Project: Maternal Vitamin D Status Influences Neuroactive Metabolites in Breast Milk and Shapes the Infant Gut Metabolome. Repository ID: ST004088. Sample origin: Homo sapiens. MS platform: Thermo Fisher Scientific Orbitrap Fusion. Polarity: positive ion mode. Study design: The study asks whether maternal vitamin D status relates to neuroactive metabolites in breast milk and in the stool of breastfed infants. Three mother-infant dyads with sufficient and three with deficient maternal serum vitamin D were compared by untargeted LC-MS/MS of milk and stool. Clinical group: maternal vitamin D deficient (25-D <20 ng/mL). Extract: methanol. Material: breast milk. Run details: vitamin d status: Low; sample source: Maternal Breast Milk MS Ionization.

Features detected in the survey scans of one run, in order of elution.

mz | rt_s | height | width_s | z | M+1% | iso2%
580.493 | 1968 | 5.5e4 | 5 | - | - | -
586.452 | 1968 | 5.2e4 | 5 | - | - | -
388.342 | 1968 | 4.9e4 | 5 | 1 | 25 | -
409.271 | 1968 | 4.8e4 | 14 | 1 | 24 | -
621.519 | 1968 | 4.6e4 | 5 | - | - | -
379.239 | 1968 | 4.0e4 | 5 | - | - | -
565.473 | 1968 | 4.0e4 | 14 | - | - | -
561.451 | 1968 | 3.4e4 | 5 | 1 | 40 | -
608.524 | 1968 | 2.5e4 | 5 | - | - | -
617.480 | 1968 | 2.2e4 | 5 | - | - | -
543.983 | 1968 | 1.4e4 | 5 | - | - | -
616.467 | 1968 | 1.4e4 | 5 | - | - | -
305.157 | 1969 | 6.5e4 | 5 | 1 | 14 | -
554.514 | 1969 | 4.3e4 | 5 | 1 | 31 | -
349.183 | 1969 | 3.9e4 | 16 | - | - | -
550.628 | 1969 | 3.6e4 | 5 | - | - | -
615.465 | 1969 | 3.4e4 | 10 | - | - | -
435.295 | 1969 | 2.8e4 | 5 | 1 | 26 | -
543.408 | 1969 | 2.6e4 | 14 | - | - | -
581.497 | 1969 | 2.0e4 | 14 | - | - | -
115.964 | 1969 | 1.9e4 | 6 | - | - | -
639.556 | 1969 | 1.8e4 | 6 | - | - | -
437.236 | 1969 | 1.8e4 | 5 | 1 | 18 | -
517.392 | 1969 | 1.7e4 | 5 | - | - | -
451.342 | 1969 | 1.6e4 | 4 | 1 | 30 | -
641.571 | 1969 | 1.4e4 | 5 | - | - | -
129.055 | 1969 | 1.4e4 | 5 | - | - | -
188.958 | 1970 | 6.6e4 | 49 | - | - | -
162.076 | 1970 | 5.7e4 | 12 | - | - | -
100.510 | 1970 | 4.2e4 | 14 | - | - | -
184.986 | 1970 | 3.6e4 | 10 | - | - | -
121.966 | 1970 | 3.5e4 | 56 | - | - | -
111.522 | 1970 | 2.9e4 | 5 | - | - | -
114.091 | 1970 | 2.5e4 | 28 | 1 | 12 | -
195.123 | 1970 | 1.8e4 | 5 | - | - | -
255.148 | 1970 | 1.8e4 | 4 | 2 | 40 | -
379.740 | 1970 | 1.7e4 | 2 | - | - | -
144.066 | 1970 | 1.7e4 | 2 | - | - | -
228.196 | 1970 | 1.6e4 | 16 | - | - | -
166.098 | 1970 | 1.6e4 | 16 | - | - | -
